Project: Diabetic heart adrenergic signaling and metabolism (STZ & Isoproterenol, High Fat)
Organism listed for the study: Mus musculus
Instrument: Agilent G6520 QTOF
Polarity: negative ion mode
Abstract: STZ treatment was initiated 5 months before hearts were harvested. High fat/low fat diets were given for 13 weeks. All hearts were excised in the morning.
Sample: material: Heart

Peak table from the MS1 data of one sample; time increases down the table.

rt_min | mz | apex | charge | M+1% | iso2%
17.38 | 519.266 | 9.6e2 | - | - | -
17.38 | 333.161 | 9.1e2 | - | - | -
17.38 | 255.218 | 7.7e2 | - | - | -
17.38 | 478.274 | 6.7e2 | - | - | -
17.40 | 314.891 | 8.5e2 | - | - | -
17.40 | 607.348 | 8.4e2 | - | - | -
17.40 | 235.909 | 7.7e2 | - | - | -
17.40 | 545.265 | 7.5e2 | - | - | -
17.40 | 699.342 | 6.7e2 | - | - | -
17.42 | 431.157 | 8.9e2 | - | - | -
17.42 | 460.280 | 6.9e2 | - | - | -
17.43 | 404.212 | 1.0e3 | - | - | -
17.45 | 532.288 | 1.2e3 | - | - | -
17.45 | 321.178 | 1.1e3 | - | - | -
17.45 | 289.053 | 1.0e3 | - | - | -
17.47 | 446.220 | 1.1e3 | - | - | -
17.47 | 465.234 | 1.1e3 | - | - | -
17.47 | 389.110 | 7.4e2 | - | - | -
17.48 | 479.247 | 6.8e2 | - | - | -
17.50 | 341.013 | 9.2e2 | - | - | -
17.50 | 474.235 | 8.3e2 | - | - | -
17.50 | 458.199 | 7.5e2 | - | - | -
17.50 | 137.927 | 6.8e2 | - | - | -
17.52 | 531.279 | 1.2e3 | - | - | -
17.52 | 465.228 | 1.1e3 | - | - | -
17.52 | 402.981 | 9.1e2 | - | - | -
17.52 | 471.240 | 9.0e2 | - | - | -
17.52 | 256.946 | 8.2e2 | - | - | -
17.52 | 415.152 | 7.2e2 | - | - | -
17.53 | 499.255 | 1.1e3 | - | - | -
17.53 | 486.235 | 8.8e2 | - | - | -
17.53 | 288.049 | 8.0e2 | - | - | -
17.53 | 592.296 | 7.6e2 | - | - | -
17.53 | 938.952 | 6.9e2 | - | - | -
17.55 | 233.032 | 1.2e3 | - | - | -
17.55 | 418.208 | 1.0e3 | - | - | -
17.55 | 365.871 | 1.0e3 | - | - | -
17.55 | 451.287 | 8.5e2 | - | - | -
17.55 | 170.822 | 7.9e2 | - | - | -
17.55 | 235.098 | 7.1e2 | - | - | -
17.57 | 432.241 | 1.1e3 | - | - | -
17.57 | 321.176 | 8.2e2 | - | - | -
17.57 | 375.160 | 7.7e2 | - | - | -
17.57 | 543.271 | 6.8e2 | - | - | -
17.58 | 116.952 | 1.2e3 | - | - | -
17.58 | 195.018 | 7.4e2 | - | - | -
17.58 | 358.140 | 7.3e2 | - | - | -
17.60 | 475.265 | 1.1e3 | - | - | -
17.60 | 485.238 | 9.3e2 | - | - | -
17.62 | 294.874 | 1.0e3 | - | - | -
17.62 | 531.273 | 1.0e3 | - | - | -
17.62 | 361.166 | 8.5e2 | - | - | -
17.63 | 326.006 | 1.2e3 | - | - | -
17.63 | 370.852 | 8.8e2 | - | - | -
17.63 | 431.256 | 8.6e2 | - | - | -
17.63 | 316.045 | 8.6e2 | - | - | -
17.63 | 502.249 | 8.3e2 | - | - | -
17.63 | 401.178 | 7.2e2 | - | - | -
17.63 | 533.304 | 6.8e2 | - | - | -
17.65 | 636.326 | 8.4e2 | - | - | -
17.65 | 727.334 | 7.1e2 | - | - | -
17.67 | 262.992 | 1.3e3 | - | - | -
17.67 | 475.274 | 1.1e3 | - | - | -
17.67 | 272.870 | 1.0e3 | - | - | -
17.67 | 532.292 | 9.7e2 | - | - | -
17.67 | 402.125 | 8.6e2 | - | - | -
17.67 | 544.277 | 7.2e2 | - | - | -
17.67 | 360.129 | 6.7e2 | - | - | -
17.68 | 477.311 | 7.9e2 | - | - | -
17.68 | 607.343 | 7.7e2 | - | - | -
17.68 | 619.317 | 7.5e2 | - | - | -
17.70 | 290.891 | 1.2e3 | - | - | -
17.70 | 252.995 | 1.1e3 | - | - | -
17.70 | 331.087 | 1.0e3 | - | - | -
17.70 | 419.192 | 1.0e3 | - | - | -
17.70 | 958.198 | 8.2e2 | - | - | -
17.70 | 406.228 | 7.9e2 | - | - | -
17.70 | 256.945 | 7.8e2 | - | - | -
17.70 | 506.271 | 7.5e2 | - | - | -
17.70 | 441.111 | 7.4e2 | - | - | -
17.70 | 401.181 | 7.2e2 | - | - | -
17.72 | 275.087 | 7.9e2 | - | - | -
17.72 | 415.261 | 6.9e2 | - | - | -
17.73 | 519.255 | 8.5e2 | - | - | -
17.73 | 318.133 | 8.3e2 | - | - | -
17.73 | 527.247 | 8.2e2 | - | - | -
17.73 | 259.967 | 6.9e2 | - | - | -
17.75 | 141.006 | 9.5e2 | - | - | -
17.75 | 464.256 | 9.2e2 | - | - | -
17.75 | 270.888 | 8.3e2 | - | - | -
17.75 | 591.292 | 8.0e2 | - | - | -
17.75 | 335.888 | 6.9e2 | - | - | -
17.77 | 317.080 | 9.1e2 | - | - | -
17.80 | 116.951 | 1.3e3 | - | - | -
17.80 | 233.033 | 1.3e3 | - | - | -
17.80 | 529.260 | 1.2e3 | - | - | -
17.80 | 514.264 | 8.6e2 | - | - | -
17.80 | 618.317 | 7.1e2 | - | - | -
17.80 | 332.106 | 6.8e2 | - | - | -
17.80 | 579.298 | 6.8e2 | - | - | -
